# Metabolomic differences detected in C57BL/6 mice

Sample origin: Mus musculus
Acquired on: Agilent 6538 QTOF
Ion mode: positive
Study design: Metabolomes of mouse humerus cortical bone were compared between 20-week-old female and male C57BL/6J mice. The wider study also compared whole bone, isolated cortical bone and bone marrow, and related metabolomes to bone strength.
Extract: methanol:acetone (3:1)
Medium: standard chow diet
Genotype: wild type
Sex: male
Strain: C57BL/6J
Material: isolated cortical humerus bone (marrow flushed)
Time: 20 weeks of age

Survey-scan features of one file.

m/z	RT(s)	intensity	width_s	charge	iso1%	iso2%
407.014	169	8.9e3	20	-	-	-
522.300	171	9.4e4	26	2	55	-
202.987	171	6.6e4	25	1	8	-
530.287	171	5.0e4	12	2	55	-
519.823	171	2.2e4	15	-	-	-
319.132	172	1.4e4	26	1	20	-
449.021	172	1.4e4	26	1	18	-
139.104	172	9.3e3	35	-	-	-
486.264	172	8.2e3	12	2	42	-
498.301	174	2.0e4	14	1	16	-
505.219	174	8.9e3	14	-	-	-
506.290	174	8.6e3	14	2	67	-
437.227	175	8.1e5	12	1	19	4
453.201	175	3.3e5	15	1	21	11
152.115	175	1.4e4	91	-	-	-
460.307	175	1.1e4	14	1	26	-
168.951	175	8.0e3	8	-	-	-
459.211	176	1.0e4	14	-	-	-
166.128	176	9.9e3	99	-	-	-
124.086	178	7.2e5	93	1	9	-
138.097	178	9.3e4	84	-	-	-
217.097	178	1.0e4	23	-	-	-
138.101	179	8.7e4	14	-	-	-
371.159	180	1.6e4	19	-	-	-
357.143	180	1.2e4	22	1	20	-
559.312	180	1.0e4	22	2	72	-
551.322	182	1.8e4	26	-	-	-
508.280	182	1.4e4	10	-	-	-
627.308	182	8.3e3	23	1	34	-
544.313	184	5.9e4	23	2	59	-
552.302	184	3.9e4	22	2	53	-
244.072	184	3.2e4	19	-	-	-
476.299	184	3.1e4	14	1	23	6
363.155	186	4.5e4	19	-	-	-
520.315	186	1.7e4	16	2	60	-
295.033	187	1.0e4	22	-	-	-
504.328	187	9.9e3	14	1	35	-
528.302	187	9.7e3	22	2	58	-
364.164	187	8.1e3	22	-	-	-
481.253	189	7.2e5	14	1	22	4
497.230	189	3.0e5	14	1	22	11
205.063	189	9.3e4	22	1	7	2
549.241	189	1.9e4	14	-	-	-
120.097	190	3.7e4	20	-	-	-
226.152	191	9.9e3	72	-	-	-
573.332	194	1.2e4	23	2	75	-
581.321	195	9.1e3	25	2	61	-
103.952	198	1.8e5	33	1	3	47
574.315	198	2.3e4	29	2	62	-
226.948	199	6.7e4	31	1	6	-
158.959	199	1.9e4	26	-	-	-
520.323	199	1.9e4	14	1	24	-
423.154	199	1.9e4	18	1	20	12
407.182	201	6.3e4	20	1	17	-
550.318	201	1.1e4	19	2	52	-
608.866	201	8.7e3	20	-	-	-
542.829	201	8.5e3	18	-	-	-
525.285	202	5.4e5	12	-	-	-
200.950	202	1.1e4	27	-	-	-
541.259	203	2.6e5	14	-	-	-
526.282	203	1.4e5	12	1	21	4
542.254	203	6.2e4	15	1	55	-
593.272	203	2.5e4	15	1	26	-
453.164	203	1.0e4	27	1	32	17
548.353	203	1.0e4	15	1	34	-
217.103	203	8.4e3	12	-	-	-
430.908	205	1.2e4	25	-	-	-
564.341	205	9.7e3	15	2	69	-
596.325	205	9.4e3	18	-	-	-
242.922	206	2.3e4	26	-	-	-
467.182	206	1.7e4	14	1	22	-
152.055	206	1.2e4	5	-	-	-
362.924	206	9.7e3	14	-	-	-
328.059	206	9.1e3	8	-	-	-
566.325	208	3.0e4	31	2	70	-
451.212	209	5.6e4	11	-	-	-
134.093	209	2.1e4	18	-	-	-
148.110	209	1.6e4	33	-	-	-
452.210	209	1.2e4	11	-	-	-
595.349	209	8.6e3	18	2	59	-
102.127	210	9.4e4	10	-	-	-
108.077	210	4.2e4	27	1	11	-
216.918	210	3.8e4	5	-	-	-
150.123	210	3.1e4	23	1	17	-
162.123	210	1.5e4	22	1	17	-
588.343	210	1.4e4	18	2	71	-
175.150	210	1.2e4	11	-	-	-
121.086	210	1.2e4	26	-	-	-
218.915	210	1.1e4	5	-	-	-
214.136	212	4.2e5	7	1	11	-
192.155	212	2.1e5	11	1	11	1
174.143	212	1.1e5	10	-	-	-
136.110	212	7.2e4	74	-	-	-
156.135	212	1.9e4	15	-	-	-
206.890	212	1.3e4	7	-	-	-
284.179	213	3.1e4	8	1	16	-
116.106	213	1.5e4	12	-	-	-
256.818	213	9.4e3	10	-	-	-
569.309	214	1.7e5	11	1	26	6
585.277	214	9.4e4	12	1	28	11
118.120	214	2.2e4	16	1	10	-
262.196	214	8.3e3	10	-	-	-
122.095	216	3.4e5	78	-	-	-
120.101	216	1.4e5	12	-	-	-
101.058	216	8.8e3	12	-	-	-
160.127	217	2.7e4	16	1	12	-
114.891	223	4.9e4	29	-	-	-
112.895	224	9.9e4	29	-	-	-
104.104	227	7.7e6	29	1	5	-
104.321	227	2.4e4	20	-	-	-
588.343	229	1.3e4	8	2	69	-
596.325	229	1.2e4	12	2	66	-
266.068	231	3.1e4	23	1	12	-
282.043	231	3.0e4	27	1	13	13
629.305	232	1.5e5	11	1	29	13
613.337	232	1.2e5	11	1	32	7
112.046	232	4.9e4	42	1	6	-
248.866	233	9.9e3	19	-	-	-
162.109	235	2.5e4	19	1	11	-
318.157	235	8.9e3	11	2	26	-
206.170	236	4.7e4	14	1	11	-
120.097	238	3.5e4	14	-	-	-
138.097	238	3.2e4	25	-	-	-
232.891	238	1.7e4	18	-	-	-
226.948	238	1.1e4	14	-	-	-
250.196	239	5.2e4	15	1	15	-
122.923	239	1.0e4	16	-	-	-
242.922	239	1.0e4	12	-	-	-
272.178	239	8.0e3	12	-	-	-
610.352	240	1.2e4	12	1	26	-
134.093	240	1.1e4	54	-	-	-
626.324	240	8.2e3	15	2	74	-
176.035	242	1.6e4	19	-	-	-
618.343	242	1.6e4	14	2	64	-
192.010	242	1.5e4	20	-	-	-
316.206	242	1.3e4	16	-	-	-
294.221	242	9.7e3	19	-	-	-
132.075	244	6.0e4	15	1	7	-
154.056	244	1.1e4	12	-	-	-
169.983	246	1.9e5	14	1	3	5
148.000	246	5.3e4	10	1	3	5
316.980	246	4.0e4	10	-	-	-
126.019	246	3.0e4	11	-	-	-
463.970	246	2.2e4	8	1	14	18
162.123	246	1.4e4	29	-	-	-
374.934	246	1.1e4	10	-	-	-
495.920	246	1.0e4	10	-	-	-
160.132	246	9.3e3	26	-	-	-
626.942	246	9.0e3	8	-	-	-
384.967	246	8.2e3	25	-	-	-
673.330	247	1.3e5	10	1	33	14
185.958	247	1.0e5	30	1	4	13
657.363	247	8.6e4	10	1	32	9
332.953	247	3.8e4	11	-	-	-
340.176	247	2.6e4	10	2	29	-
479.950	247	2.4e4	10	1	15	-
348.923	247	1.9e4	10	-	-	-
334.949	247	8.1e3	10	-	-	-
400.939	248	9.2e3	27	-	-	-
640.354	251	1.5e4	12	2	76	-
648.343	253	8.9e3	12	2	90	-
305.957	259	1.0e4	30	-	-	-
103.952	261	8.8e4	57	-	-	-
362.685	261	9.0e3	8	2	27	-
701.385	262	3.7e4	10	1	34	-
362.189	262	2.5e4	11	1	10	-
111.088	262	9.3e3	40	-	-	-
718.360	263	3.4e4	10	1	46	12
670.356	263	1.1e4	12	2	72	-
370.175	263	9.9e3	11	2	33	-
662.366	263	9.8e3	12	2	94	-
321.928	265	1.4e4	27	-	-	-
201.928	266	6.5e4	33	1	5	21
105.951	266	4.0e4	59	-	-	-
167.152	266	3.1e4	35	1	13	-
337.902	268	1.0e4	25	-	-	-
102.127	270	3.9e5	26	1	8	-
122.923	272	3.9e4	10	-	-	-
258.896	272	1.6e4	11	-	-	-
242.922	272	1.3e4	25	-	-	-
274.870	273	1.3e4	10	-	-	-
169.168	273	9.0e3	30	-	-	-
250.196	276	9.5e4	7	1	14	-
206.170	276	5.4e4	7	1	12	-
106.108	276	1.5e4	16	-	-	-
692.369	276	1.1e4	11	2	76	-
692.863	276	8.6e3	16	2	50	-
294.221	277	5.1e4	7	1	14	-
222.164	277	2.1e4	8	-	-	-
400.174	277	1.3e4	10	2	45	-
316.206	277	1.3e4	8	-	-	-
160.127	277	1.1e4	20	-	-	-
200.064	277	9.9e3	7	-	-	-
192.010	278	7.0e4	10	1	7	9
761.388	278	6.4e4	8	1	41	17
348.176	278	4.8e4	10	1	18	11
207.982	278	4.3e4	11	1	6	-
266.193	278	4.1e4	10	-	-	-
304.147	278	2.5e4	7	1	17	-
338.247	278	1.6e4	8	1	15	-
